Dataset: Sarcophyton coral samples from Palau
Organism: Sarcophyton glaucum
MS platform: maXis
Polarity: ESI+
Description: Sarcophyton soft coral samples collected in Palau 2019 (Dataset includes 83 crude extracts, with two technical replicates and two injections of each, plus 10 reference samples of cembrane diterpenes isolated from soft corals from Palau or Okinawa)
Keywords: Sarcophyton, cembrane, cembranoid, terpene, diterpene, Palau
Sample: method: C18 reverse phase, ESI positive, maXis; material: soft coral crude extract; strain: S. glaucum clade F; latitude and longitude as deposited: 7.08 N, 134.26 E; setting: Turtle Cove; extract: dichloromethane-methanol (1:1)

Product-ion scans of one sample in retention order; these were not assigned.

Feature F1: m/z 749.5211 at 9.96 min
184.0499;17 / 313.2617;25 / 314.2646;8 / 475.3254;9 / 493.2740;80 / 494.2757;19 / 497.3051;170 / 498.3085;48 / 499.3085;7 / 749.5209;999

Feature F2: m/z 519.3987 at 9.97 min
208.1113;19 / 237.1279;112 / 238.1306;18 / 477.3483;18 / 516.3494;22 / 516.4089;21 / 517.2583;22 / 517.3729;25 / 517.4576;17 / 519.3988;999

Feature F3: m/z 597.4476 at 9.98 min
135.0886;27 / 159.0527;22 / 323.1884;42 / 339.1819;308 / 340.1818;62 / 341.1967;86 / 343.2136;98 / 581.4461;19 / 595.4341;438 / 597.4473;999

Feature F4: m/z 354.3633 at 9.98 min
80.9125;48 / 90.9414;85 / 135.0125;47 / 158.9514;63 / 165.0701;49 / 211.0770;51 / 310.3352;79 / 352.3457;53 / 354.3637;999

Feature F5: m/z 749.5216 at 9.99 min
184.0509;174 / 383.3625;47 / 493.2684;67 / 497.3066;151 / 498.3019;69 / 580.4402;44 / 746.5612;84 / 747.5143;61 / 747.5549;65 / 749.5222;999

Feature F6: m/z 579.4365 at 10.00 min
159.0925;21 / 323.1859;179 / 324.1925;49 / 325.2008;31 / 327.2207;28 / 577.4221;673 / 579.4363;999

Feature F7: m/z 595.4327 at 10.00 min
339.1815;591 / 340.1880;119 / 341.1970;81 / 343.2139;61 / 592.4357;51 / 592.6811;35 / 593.4111;58 / 593.4415;60 / 593.6761;40 / 595.4312;999

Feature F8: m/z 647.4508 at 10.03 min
264.2534;97 / 352.3105;54 / 502.4948;108 / 520.5054;119 / 521.5096;49 / 535.3216;175 / 536.3234;67 / 644.4648;57 / 645.4613;45 / 647.4493;999

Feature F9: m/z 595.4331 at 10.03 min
337.1341;105 / 339.1822;179 / 340.1832;38 / 341.1967;79 / 343.2156;68 / 592.4365;176 / 592.6793;46 / 593.3856;169 / 593.4331;150 / 595.4327;999

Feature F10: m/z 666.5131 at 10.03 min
147.9865;385 / 355.2132;999 / 438.2975;225 / 542.4905;170 / 558.4857;222 / 560.4962;218 / 602.5103;226 / 611.4652;942 / 612.4944;572 / 666.5092;791

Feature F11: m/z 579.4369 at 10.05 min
95.0540;13 / 107.0534;16 / 133.0724;13 / 321.1734;28 / 323.1870;112 / 324.1891;29 / 325.2025;66 / 327.2159;31 / 577.4210;320 / 579.4365;999

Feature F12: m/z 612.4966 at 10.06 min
326.2039;21 / 353.1951;25 / 355.2090;24 / 357.1935;35 / 357.2331;41 / 359.2073;21 / 609.4501;62 / 609.6702;45 / 610.4515;38 / 612.4949;999

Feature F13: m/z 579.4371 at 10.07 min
135.0876;17 / 147.0883;16 / 321.1696;31 / 323.1862;190 / 324.1904;43 / 325.2020;117 / 326.2062;24 / 327.2165;25 / 577.4242;380 / 579.4372;999

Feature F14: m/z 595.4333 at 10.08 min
337.1667;24 / 338.2085;7 / 339.1808;35 / 340.1833;11 / 341.1981;28 / 343.2140;16 / 592.4406;27 / 592.6748;18 / 593.4387;36 / 595.4321;999

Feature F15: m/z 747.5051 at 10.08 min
184.0505;235 / 233.0611;59 / 251.0736;258 / 269.0859;161 / 579.4351;93 / 581.4523;83 / 687.4868;121 / 744.5427;308 / 745.5459;225 / 747.5060;999

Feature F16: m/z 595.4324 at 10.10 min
337.1671;39 / 338.1736;10 / 339.1824;36 / 341.1969;36 / 343.2153;12 / 592.4380;13 / 592.6703;17 / 593.4229;28 / 593.4514;25 / 595.4330;999

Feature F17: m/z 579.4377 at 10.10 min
107.0528;36 / 159.0905;37 / 295.1730;81 / 323.1852;171 / 325.2019;330 / 326.2050;53 / 577.4414;999 / 579.4384;679

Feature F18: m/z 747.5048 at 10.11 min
184.0506;127 / 233.0629;65 / 251.0742;240 / 269.0880;253 / 575.3551;68 / 687.4855;150 / 688.4857;75 / 744.5409;395 / 745.5440;249 / 747.5047;999

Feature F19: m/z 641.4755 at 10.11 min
341.2343;87 / 357.2294;260 / 383.2096;72 / 385.2257;439 / 386.2281;128 / 518.4901;91 / 581.4523;150 / 582.4542;67 / 639.4602;242 / 641.4756;999

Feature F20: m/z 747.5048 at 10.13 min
184.0506;115 / 233.0633;85 / 251.0744;278 / 269.0871;245 / 684.5203;68 / 687.4863;172 / 688.4844;70 / 744.5424;539 / 745.5455;309 / 747.5059;999

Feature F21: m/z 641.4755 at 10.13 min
357.2316;144 / 383.2142;103 / 385.2259;378 / 500.4790;129 / 518.4913;158 / 581.4526;291 / 583.4606;125 / 638.5369;198 / 639.4621;341 / 641.4757;999

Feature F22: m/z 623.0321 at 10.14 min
393.9625;159 / 413.9680;113 / 415.9647;130 / 455.9823;166 / 475.9877;203 / 477.9841;326 / 540.0035;768 / 541.0032;108 / 558.0116;262 / 623.0319;999

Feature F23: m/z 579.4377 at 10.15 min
295.1741;128 / 323.1857;187 / 324.1891;51 / 325.2023;51 / 577.4417;999 / 579.4373;846

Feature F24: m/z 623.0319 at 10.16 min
393.9627;171 / 413.9720;93 / 415.9677;101 / 455.9788;95 / 475.9871;137 / 477.9836;248 / 540.0034;716 / 558.0151;171 / 621.4551;79 / 623.0309;999

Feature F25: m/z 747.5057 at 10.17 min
184.0493;118 / 251.0753;354 / 308.1356;112 / 576.4970;280 / 577.4984;134 / 579.4328;95 / 684.5149;146 / 744.5409;999 / 745.5459;668 / 747.5062;735

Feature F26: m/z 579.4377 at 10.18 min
321.1717;19 / 322.1739;7 / 323.1863;87 / 324.1892;28 / 325.2021;51 / 326.2062;9 / 327.2179;8 / 576.4927;38 / 577.4352;104 / 579.4367;999

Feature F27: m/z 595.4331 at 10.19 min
339.1813;201 / 340.1895;68 / 341.1971;240 / 343.2119;66 / 553.4594;30 / 592.4428;219 / 592.6730;52 / 593.4450;153 / 593.6845;52 / 595.4331;999

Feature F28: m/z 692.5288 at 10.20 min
374.2924;127 / 438.2953;272 / 439.3015;92 / 558.4873;103 / 559.4918;47 / 628.5290;250 / 629.5328;134 / 689.5254;149 / 690.5308;135 / 692.5276;999

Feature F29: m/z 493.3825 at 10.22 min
135.0903;39 / 269.1219;185 / 300.3084;42 / 325.2051;46 / 327.2214;40 / 381.2537;656 / 382.2555;188 / 383.2586;63 / 426.7932;44 / 493.3828;999

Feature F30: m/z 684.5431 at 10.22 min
207.0430;131 / 225.0572;999 / 226.0612;215 / 243.0664;183 / 264.1095;190 / 558.4865;444 / 559.4868;169 / 623.4727;245 / 681.5009;194 / 682.5168;163
